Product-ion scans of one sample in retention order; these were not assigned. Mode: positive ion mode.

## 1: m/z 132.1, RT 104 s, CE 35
strong (>30%): 131.7

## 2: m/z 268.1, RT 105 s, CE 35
strong (>30%): 267.8
weak (<5%): 135.7

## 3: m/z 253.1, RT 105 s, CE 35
strong (>30%): 162.6 216.6
medium (5-30%): 90.7 126.8 144.8 156.8 168.8 198.7 234.7
weak (<5%): 84.8

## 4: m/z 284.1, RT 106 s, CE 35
strong (>30%): 151.7

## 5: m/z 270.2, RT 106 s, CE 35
strong (>30%): 252.7
medium (5-30%): 269.8

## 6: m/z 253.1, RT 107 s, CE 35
strong (>30%): 162.7 216.7
medium (5-30%): 90.7 126.8 144.7 156.8 168.7 198.8 234.8
weak (<5%): 84.6 132.7

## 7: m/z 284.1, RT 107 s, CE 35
strong (>30%): 151.7

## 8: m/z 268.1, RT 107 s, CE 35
strong (>30%): 267.8
weak (<5%): 135.8

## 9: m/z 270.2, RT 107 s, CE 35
strong (>30%): 252.7

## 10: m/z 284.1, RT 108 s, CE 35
strong (>30%): 151.7 283.8

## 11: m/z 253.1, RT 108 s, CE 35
strong (>30%): 162.7 216.7
medium (5-30%): 90.6 144.7 156.7 168.7 198.7 234.7
weak (<5%): 84.6 126.7

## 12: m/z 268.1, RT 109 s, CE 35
strong (>30%): 267.8
weak (<5%): 135.8

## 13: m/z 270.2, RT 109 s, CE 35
strong (>30%): 252.7

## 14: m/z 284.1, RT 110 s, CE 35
strong (>30%): 151.7 283.7

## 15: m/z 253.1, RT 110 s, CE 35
strong (>30%): 162.6 252.8
medium (5-30%): 90.6 126.7 144.7 156.9 168.7 198.7 216.7 234.7
weak (<5%): 84.8

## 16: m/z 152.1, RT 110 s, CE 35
strong (>30%): 151.8
weak (<5%): 110.0 134.8 140.1

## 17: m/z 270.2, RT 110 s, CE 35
strong (>30%): 252.7

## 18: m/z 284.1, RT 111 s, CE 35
strong (>30%): 151.7 283.7

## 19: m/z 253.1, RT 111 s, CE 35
strong (>30%): 162.7 216.7 252.8
medium (5-30%): 90.5 126.7 144.7 156.7 168.8 198.7 234.6
weak (<5%): 84.7

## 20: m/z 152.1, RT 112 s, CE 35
strong (>30%): 151.7
weak (<5%): 134.9 143.1

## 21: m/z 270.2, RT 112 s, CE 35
strong (>30%): 252.6

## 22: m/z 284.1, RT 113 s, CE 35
strong (>30%): 151.7 283.7

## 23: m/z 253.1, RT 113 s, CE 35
strong (>30%): 162.6
medium (5-30%): 90.6 126.8 144.6 156.7 168.7 198.8 216.8 234.7
weak (<5%): 216.2

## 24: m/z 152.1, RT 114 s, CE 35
strong (>30%): 151.7
weak (<5%): 90.0 134.8

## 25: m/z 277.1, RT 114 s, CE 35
strong (>30%): 114.6
medium (5-30%): 276.7
weak (<5%): 86.7

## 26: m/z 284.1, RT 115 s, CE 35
strong (>30%): 151.7 283.8
weak (<5%): 266.8

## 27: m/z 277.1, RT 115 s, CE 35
strong (>30%): 114.6
medium (5-30%): 276.7
weak (<5%): 86.7

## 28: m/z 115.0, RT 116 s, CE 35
strong (>30%): 114.8

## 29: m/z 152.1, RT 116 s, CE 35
strong (>30%): 151.7
weak (<5%): 131.2 134.8

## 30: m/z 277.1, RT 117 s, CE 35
strong (>30%): 114.6
medium (5-30%): 276.7
weak (<5%): 86.7

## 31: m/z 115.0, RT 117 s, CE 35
strong (>30%): 114.7

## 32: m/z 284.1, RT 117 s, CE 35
strong (>30%): 151.7 283.7
medium (5-30%): 266.6

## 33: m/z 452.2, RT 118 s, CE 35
strong (>30%): 324.6
medium (5-30%): 272.5 341.9
weak (<5%): 162.6 288.5 433.9 451.8

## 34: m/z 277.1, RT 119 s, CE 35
strong (>30%): 114.6
weak (<5%): 86.7

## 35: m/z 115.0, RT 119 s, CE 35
strong (>30%): 114.7
weak (<5%): 68.9

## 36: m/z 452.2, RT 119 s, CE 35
strong (>30%): 324.6
medium (5-30%): 272.8 341.8
weak (<5%): 162.8 288.6 434.0

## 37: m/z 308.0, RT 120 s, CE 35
strong (>30%): 307.7
weak (<5%): 178.8 265.6 289.8

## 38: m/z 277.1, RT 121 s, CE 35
strong (>30%): 114.6
medium (5-30%): 276.7
weak (<5%): 86.7

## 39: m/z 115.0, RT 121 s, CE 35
strong (>30%): 101.0

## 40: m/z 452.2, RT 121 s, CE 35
strong (>30%): 324.6
medium (5-30%): 272.7 341.8
weak (<5%): 162.6 288.5

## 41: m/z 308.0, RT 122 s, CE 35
strong (>30%): 307.7
weak (<5%): 178.8 265.7 276.8 289.7

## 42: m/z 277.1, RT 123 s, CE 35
strong (>30%): 114.6
weak (<5%): 86.6

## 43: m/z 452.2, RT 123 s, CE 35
strong (>30%): 324.6
medium (5-30%): 272.6 341.8
weak (<5%): 162.8 236.7 288.6

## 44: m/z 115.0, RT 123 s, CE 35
strong (>30%): 114.7
weak (<5%): 54.9 103.9

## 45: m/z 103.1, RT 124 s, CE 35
strong (>30%): 60.7 84.8

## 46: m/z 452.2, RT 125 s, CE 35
strong (>30%): 324.6
medium (5-30%): 272.6 341.9
weak (<5%): 162.7 236.8 288.6 433.8

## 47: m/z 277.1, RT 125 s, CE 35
strong (>30%): 114.6 276.7
weak (<5%): 86.7 258.7

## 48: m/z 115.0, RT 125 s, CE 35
strong (>30%): 114.7

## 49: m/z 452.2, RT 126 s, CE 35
strong (>30%): 324.7
medium (5-30%): 272.6 341.9
weak (<5%): 162.7 288.7 434.6

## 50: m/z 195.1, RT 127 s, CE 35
strong (>30%): 194.8

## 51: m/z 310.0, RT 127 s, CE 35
strong (>30%): 309.7
weak (<5%): 267.7 292.0 292.8

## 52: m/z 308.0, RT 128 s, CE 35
strong (>30%): 307.7
weak (<5%): 178.8 265.6 289.8 290.7

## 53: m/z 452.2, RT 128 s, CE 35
strong (>30%): 324.6
medium (5-30%): 272.7 341.8
weak (<5%): 162.6 236.6 288.6 433.9 434.8 452.0

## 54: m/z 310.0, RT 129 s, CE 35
strong (>30%): 309.7
weak (<5%): 267.7 281.9 291.8

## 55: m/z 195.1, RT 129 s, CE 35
strong (>30%): 194.7
weak (<5%): 107.0 136.0 136.9 148.9 158.9 166.9

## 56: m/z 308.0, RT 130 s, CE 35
strong (>30%): 307.7
weak (<5%): 178.9 265.7 279.8 289.7

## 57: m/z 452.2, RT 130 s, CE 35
strong (>30%): 324.7
medium (5-30%): 272.7 341.8 434.6 451.8
weak (<5%): 162.7 236.8 288.6 302.6 407.7 433.9

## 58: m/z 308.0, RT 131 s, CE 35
strong (>30%): 307.7
weak (<5%): 178.8 265.7 289.8

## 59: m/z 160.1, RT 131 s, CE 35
strong (>30%): 159.8
weak (<5%): 73.9 142.9 158.1

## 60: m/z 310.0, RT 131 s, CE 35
strong (>30%): 309.7
weak (<5%): 267.7 291.8

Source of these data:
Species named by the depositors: Solanum lycopersicum
MS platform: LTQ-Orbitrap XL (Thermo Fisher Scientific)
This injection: dev stage: stage 3 fruit; cultivar: Micro-Tom; organism: Solanum lycopersicum; ecotype: Micro-Tom; tissue: fruit
Data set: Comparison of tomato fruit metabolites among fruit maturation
